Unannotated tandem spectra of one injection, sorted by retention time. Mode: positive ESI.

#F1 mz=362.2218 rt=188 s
m/z (Th)  Int.
133.085  999
177.111  636
89.059  614
221.138  290
124.082  159
265.160  123
283.180  119
327.148  94
119.046  84
137.056  84

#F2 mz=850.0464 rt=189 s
m/z (Th)  Int.
807.999  999
850.038  392
543.958  104
675.990  87
340.933  70
809.013  67
810.013  66
339.933  63
655.993  62
471.960  60

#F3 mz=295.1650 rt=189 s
m/z (Th)  Int.
295.162  999
277.172  305
259.122  223
259.150  186
85.065  156
107.082  152
149.113  149
219.216  149
191.146  129
255.230  122

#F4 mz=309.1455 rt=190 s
m/z (Th)  Int.
309.144  999
291.131  553
307.151  130
292.136  60
273.124  59
201.104  33
143.097  23
235.059  23
121.105  21
93.072  21

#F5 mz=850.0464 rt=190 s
m/z (Th)  Int.
808.000  999
850.045  525
809.000  189
675.963  107
245.935  98
299.931  97
175.992  91
847.434  72
319.924  63
283.150  58

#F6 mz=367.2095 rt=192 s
m/z (Th)  Int.
365.190  999
365.140  840
189.123  427
205.006  404
183.106  350
227.178  350
199.139  322
331.157  313
135.046  304
231.134  304

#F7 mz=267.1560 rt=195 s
m/z (Th)  Int.
249.109  999
99.044  346
109.069  329
173.128  291
159.078  265
196.990  249
167.113  211
209.223  202
249.147  173
171.143  164

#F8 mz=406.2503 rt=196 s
m/z (Th)  Int.
233.078  999
301.072  866
133.086  740
221.132  582
390.217  563
178.112  525
191.074  512
181.048  506
159.078  500
234.076  500

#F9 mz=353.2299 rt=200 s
m/z (Th)  Int.
351.213  999
351.179  439
265.166  212
252.095  171
237.110  155
243.074  151
230.132  136
335.186  132
109.072  114
318.177  112

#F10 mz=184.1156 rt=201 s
m/z (Th)  Int.
184.116  999
161.100  508
167.105  264
137.091  98
179.112  96
177.980  90
101.056  75
159.970  54

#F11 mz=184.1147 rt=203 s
m/z (Th)  Int.
184.115  999
159.967  296
155.144  180
161.087  153
162.098  145
144.088  140
83.044  135
170.059  111
82.024  90
179.102  87

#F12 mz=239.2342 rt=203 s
m/z (Th)  Int.
151.151  999
205.122  852
200.074  823
221.115  661
205.195  558
223.055  514

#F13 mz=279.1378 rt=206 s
m/z (Th)  Int.
237.093  999
225.086  987
232.168  683
107.086  493
165.071  433
263.231  426
103.056  329
199.070  329
263.160  305
261.233  293

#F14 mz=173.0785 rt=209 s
m/z (Th)  Int.
173.079  999
127.083  157

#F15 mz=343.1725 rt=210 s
m/z (Th)  Int.
343.173  999
163.076  298
181.050  165
325.092  107
283.105  86
253.138  73
175.102  71
327.098  69
156.090  66
175.003  64

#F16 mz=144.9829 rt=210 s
m/z (Th)  Int.
144.980  999
121.964  500
100.080  173

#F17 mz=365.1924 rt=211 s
m/z (Th)  Int.
363.177  999
293.163  852
89.058  670
347.178  670
157.088  613
167.069  590
235.100  568
249.092  556
306.166  534
327.153  534

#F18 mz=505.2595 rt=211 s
m/z (Th)  Int.
505.265  999
307.144  295
503.251  220
159.078  212
152.064  189
349.179  186
200.129  179
297.115  171
364.187  171
279.094  166

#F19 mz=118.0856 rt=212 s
m/z (Th)  Int.
118.088  999
118.124  183
118.274  48

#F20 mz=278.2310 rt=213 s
m/z (Th)  Int.
278.235  999
186.185  223
203.127  214
99.044  114
232.169  105
231.209  96
123.111  93
262.248  84
273.132  84
206.126  81

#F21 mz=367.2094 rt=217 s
m/z (Th)  Int.
365.194  999
367.207  999
365.135  406
99.042  401
223.081  375
100.048  339
309.120  334
190.132  330
199.101  312
197.112  308

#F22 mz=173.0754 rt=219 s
m/z (Th)  Int.
145.067  999
117.074  563
114.049  128

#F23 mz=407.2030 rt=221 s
m/z (Th)  Int.
407.202  999
251.125  227
293.138  145
121.103  130
191.172  103
81.032  95
133.105  93
251.075  90
251.175  90
359.265  88

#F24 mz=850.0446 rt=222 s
m/z (Th)  Int.
808.000  999
850.043  809
809.001  266
675.985  137
563.967  81
435.268  77
452.936  70
227.131  67
247.137  60
523.964  59

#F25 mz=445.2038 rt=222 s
m/z (Th)  Int.
445.206  999
275.110  198
359.180  97
155.105  73
207.052  70
410.225  68
312.222  66
203.115  55
364.280  52
412.260  52

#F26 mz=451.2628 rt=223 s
m/z (Th)  Int.
451.263  999
215.125  905
449.252  689
133.086  486
435.263  405
103.038  244
407.151  147
139.108  141
175.120  128
189.114  128

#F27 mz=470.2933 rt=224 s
m/z (Th)  Int.
215.124  999
470.296  595
435.260  379
454.271  244
133.087  192
89.056  183
177.111  176
453.271  176
173.074  155
145.053  138

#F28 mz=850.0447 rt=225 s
m/z (Th)  Int.
808.001  999
850.040  193
809.002  111
675.978  79
563.968  53
245.936  49
107.054  44
329.987  42
471.966  41
359.946  40

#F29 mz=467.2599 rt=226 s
m/z (Th)  Int.
215.130  999
465.242  763
421.237  380
179.127  297
206.060  279
463.017  276
180.074  265
188.079  258
289.127  254
217.140  251

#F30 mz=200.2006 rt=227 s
m/z (Th)  Int.
200.198  999
113.095  181
181.081  125
176.968  72

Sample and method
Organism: Homo sapiens
MS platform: maXis
Preparation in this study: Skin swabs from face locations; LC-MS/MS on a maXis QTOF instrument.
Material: facial skin swab
Treatment: Colgate facial cleanser
Time: day 1, 24 hours after first use
Project: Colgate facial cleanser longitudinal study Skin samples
